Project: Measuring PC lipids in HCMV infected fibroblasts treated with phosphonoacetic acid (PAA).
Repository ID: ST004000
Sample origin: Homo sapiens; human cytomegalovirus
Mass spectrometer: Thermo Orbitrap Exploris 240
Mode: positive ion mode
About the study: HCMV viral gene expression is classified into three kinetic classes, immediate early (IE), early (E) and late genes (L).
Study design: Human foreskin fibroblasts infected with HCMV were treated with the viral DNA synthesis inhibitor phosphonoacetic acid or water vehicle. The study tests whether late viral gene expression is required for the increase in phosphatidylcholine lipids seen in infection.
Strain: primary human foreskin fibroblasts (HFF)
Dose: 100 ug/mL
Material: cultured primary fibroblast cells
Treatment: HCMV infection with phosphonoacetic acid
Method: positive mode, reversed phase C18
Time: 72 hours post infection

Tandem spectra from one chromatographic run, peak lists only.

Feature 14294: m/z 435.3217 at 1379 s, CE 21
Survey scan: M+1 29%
strong (>30%): 56.9340 104.0831 149.0934 339.0496

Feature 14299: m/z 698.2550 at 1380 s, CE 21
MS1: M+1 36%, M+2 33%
strong (>30%): 202.0772
medium (5-30%): 176.0065 212.0084 250.9556 257.8657 303.9279 399.7020 664.5330

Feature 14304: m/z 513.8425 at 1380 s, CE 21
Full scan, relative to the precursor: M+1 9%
strong (>30%): 202.0776
medium (5-30%): 107.6403 197.7015 198.9595 222.7791 226.2987 288.5880 337.4479

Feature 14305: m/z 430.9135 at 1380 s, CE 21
strong (>30%): 158.9641 202.0772
medium (5-30%): 67.0772 98.9843 203.0846 225.7726

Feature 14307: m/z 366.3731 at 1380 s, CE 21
strong (>30%): 202.0773 366.3726
medium (5-30%): 62.9190 67.0869 126.8296 171.9344 172.1745 231.1139 285.2501 333.8076

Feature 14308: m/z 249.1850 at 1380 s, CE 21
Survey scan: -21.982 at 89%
strong (>30%): 202.0773 249.1836
medium (5-30%): 64.8919 101.0389 185.9191 188.7916 203.0812

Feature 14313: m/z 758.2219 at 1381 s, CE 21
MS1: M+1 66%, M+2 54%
strong (>30%): 758.2213
medium (5-30%): 149.0447 184.0730 202.0778 239.0949 281.0502 299.0617 341.0182 355.0708 359.0287 415.0363 429.0884 503.1077
weak (<5%): 122.0072 201.9356 221.0842 225.0437 275.2710 295.1038 528.5942

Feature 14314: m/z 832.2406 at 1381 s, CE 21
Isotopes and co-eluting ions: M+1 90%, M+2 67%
strong (>30%): 355.0704 832.2405
medium (5-30%): 202.0777 221.0846 239.0945 272.2665 278.7224 281.0515 299.0615 359.0291 407.0335 429.0889 503.1093 587.5592
weak (<5%): 146.9185 212.9830 436.2679 622.6893

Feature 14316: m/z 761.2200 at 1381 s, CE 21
strong (>30%): 184.0732 202.0779 761.2199
medium (5-30%): 119.0553 127.0919 143.9702 299.0614 323.3225 361.0240 391.2687 488.0144 522.8914

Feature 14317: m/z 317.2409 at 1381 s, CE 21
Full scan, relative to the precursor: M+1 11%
strong (>30%): 102.1277 202.0778
medium (5-30%): 53.9386 111.0761 204.1475

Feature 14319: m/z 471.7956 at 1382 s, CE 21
strong (>30%): 202.0779
medium (5-30%): 72.0096 103.8478 124.0769 203.0814 236.8092 239.7929 287.9595 338.1643 455.2407

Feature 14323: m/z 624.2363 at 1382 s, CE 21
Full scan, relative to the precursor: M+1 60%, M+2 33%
strong (>30%): 112.1273 158.1691 169.1649 221.0843 222.9723 225.0427 295.1039 310.1720 369.1215 624.2357

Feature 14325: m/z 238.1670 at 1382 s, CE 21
strong (>30%): 238.1672
medium (5-30%): 131.0857 132.0890
weak (<5%): 57.0278 177.0835 192.8573 214.2314

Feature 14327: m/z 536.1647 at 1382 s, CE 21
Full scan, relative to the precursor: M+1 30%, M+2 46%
strong (>30%): 207.8059 281.0518 295.2745 299.0621 344.0295 536.1666

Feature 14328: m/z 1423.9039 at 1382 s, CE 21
strong (>30%): 247.3309 480.5032 507.5182 1235.5573

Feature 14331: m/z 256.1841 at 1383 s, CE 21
strong (>30%): 256.1842
medium (5-30%): 194.0094
weak (<5%): 58.9603 171.1253

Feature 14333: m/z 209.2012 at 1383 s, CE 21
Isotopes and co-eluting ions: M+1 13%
strong (>30%): 209.2012
weak (<5%): 51.9653 64.0382 64.9298 73.9711 129.1281 149.0234

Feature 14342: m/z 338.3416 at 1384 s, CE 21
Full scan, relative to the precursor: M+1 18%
strong (>30%): 203.0851 338.3410
medium (5-30%): 158.9252 256.2639

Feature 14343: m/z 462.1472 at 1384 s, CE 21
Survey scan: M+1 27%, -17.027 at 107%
strong (>30%): 54.9001 65.2699 103.5607 133.4871 139.9284 142.2250 167.4274 270.1618 311.4324 434.5348

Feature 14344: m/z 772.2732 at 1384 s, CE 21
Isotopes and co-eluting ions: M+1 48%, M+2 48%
strong (>30%): 92.8921 97.1144 104.1069 204.1691 247.2406 271.0094 698.6252 772.2744

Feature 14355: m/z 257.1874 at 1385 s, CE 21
strong (>30%): 257.1877
medium (5-30%): 72.0905 97.9169 157.1671 168.9741 184.8340 196.0056 219.2474 220.8963 229.8075

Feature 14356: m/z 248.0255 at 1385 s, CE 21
strong (>30%): 248.0255
medium (5-30%): 120.8705 174.9725 230.9332

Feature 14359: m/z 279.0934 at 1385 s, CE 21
strong (>30%): 149.0233 279.0929
medium (5-30%): 57.0700 77.0478 127.0295 139.1409 167.0341 173.0745 223.0739

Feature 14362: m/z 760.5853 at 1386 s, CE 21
strong (>30%): 184.0735 299.0624 760.5844
medium (5-30%): 149.0451 167.0562 221.0848 225.0423 281.0508 283.0506 300.0624 301.0581 355.0694 357.0707 359.0290 360.0293 415.0373 417.0341 431.0864 505.1076 602.7033 668.6296

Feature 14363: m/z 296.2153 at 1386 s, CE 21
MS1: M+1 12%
strong (>30%): 207.1859 296.2153
medium (5-30%): 72.9116 90.9767 125.1073 172.0309 203.0858
weak (<5%): 71.0390 110.0425 134.1064 232.2346 288.1876

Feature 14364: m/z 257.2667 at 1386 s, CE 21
strong (>30%): 257.2667
weak (<5%): 51.0198 93.9856 102.0822 158.0067

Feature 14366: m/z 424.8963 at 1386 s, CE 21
strong (>30%): 158.9639 202.0665 203.0850
medium (5-30%): 56.9301 95.9014 114.0614 137.8445 179.0160 186.8234 245.9911 272.7139

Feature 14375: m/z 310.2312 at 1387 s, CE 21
strong (>30%): 207.1857 310.2312
medium (5-30%): 51.9346 69.0790 78.9769 125.1074 177.9794

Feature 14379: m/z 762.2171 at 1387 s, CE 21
strong (>30%): 184.0732 762.2186
medium (5-30%): 99.0129 114.0607 185.0767 292.1255 745.1996

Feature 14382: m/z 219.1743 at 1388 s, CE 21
strong (>30%): 219.1745
medium (5-30%): 69.0371 99.8837 135.8960

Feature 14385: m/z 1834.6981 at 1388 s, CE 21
strong (>30%): 162.0208 252.4999 356.5677 502.3125 967.6155 1193.9548 1552.7690 1789.8081

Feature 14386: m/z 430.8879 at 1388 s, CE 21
strong (>30%): 158.9641 203.0851
medium (5-30%): 52.8933 134.0972 137.9964 156.1944 421.1218 430.8870

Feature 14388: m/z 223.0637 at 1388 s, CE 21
strong (>30%): 223.0634
medium (5-30%): 149.0237 175.0560

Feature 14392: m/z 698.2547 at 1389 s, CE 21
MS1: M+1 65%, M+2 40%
strong (>30%): 239.0950 295.1036 369.1227 698.2556
medium (5-30%): 221.0845 281.7435 292.2036 299.0610

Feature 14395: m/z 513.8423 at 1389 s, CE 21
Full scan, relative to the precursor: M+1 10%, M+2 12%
strong (>30%): 203.0853
medium (5-30%): 58.9267 74.8764 114.0200 114.8902 133.9408 198.8853 238.0995

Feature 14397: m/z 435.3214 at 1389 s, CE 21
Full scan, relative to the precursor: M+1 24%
strong (>30%): 50.9253 56.0813 199.8266 274.0458 414.2759

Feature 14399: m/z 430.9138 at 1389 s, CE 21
strong (>30%): 158.9643 203.0852
medium (5-30%): 53.9292 98.9839 99.9442 294.8780 314.9949 409.0263

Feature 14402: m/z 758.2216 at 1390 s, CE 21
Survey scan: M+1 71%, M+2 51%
strong (>30%): 758.2214
medium (5-30%): 149.0450 184.0735 221.0845 281.0516 299.0617 341.0174 355.0699 359.0288 415.0365 429.0891 503.1061
weak (<5%): 103.8662 167.0557 225.0427 239.0954 366.2509 440.8596 475.0041

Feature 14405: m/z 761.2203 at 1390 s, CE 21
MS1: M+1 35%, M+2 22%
strong (>30%): 184.0733 761.2200
medium (5-30%): 140.9277 301.0600 317.0024 361.0264 539.4166

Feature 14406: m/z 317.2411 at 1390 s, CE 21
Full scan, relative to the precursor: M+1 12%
strong (>30%): 102.1276
medium (5-30%): 58.0531 67.0910 79.0075 90.9407 102.0524 299.1626
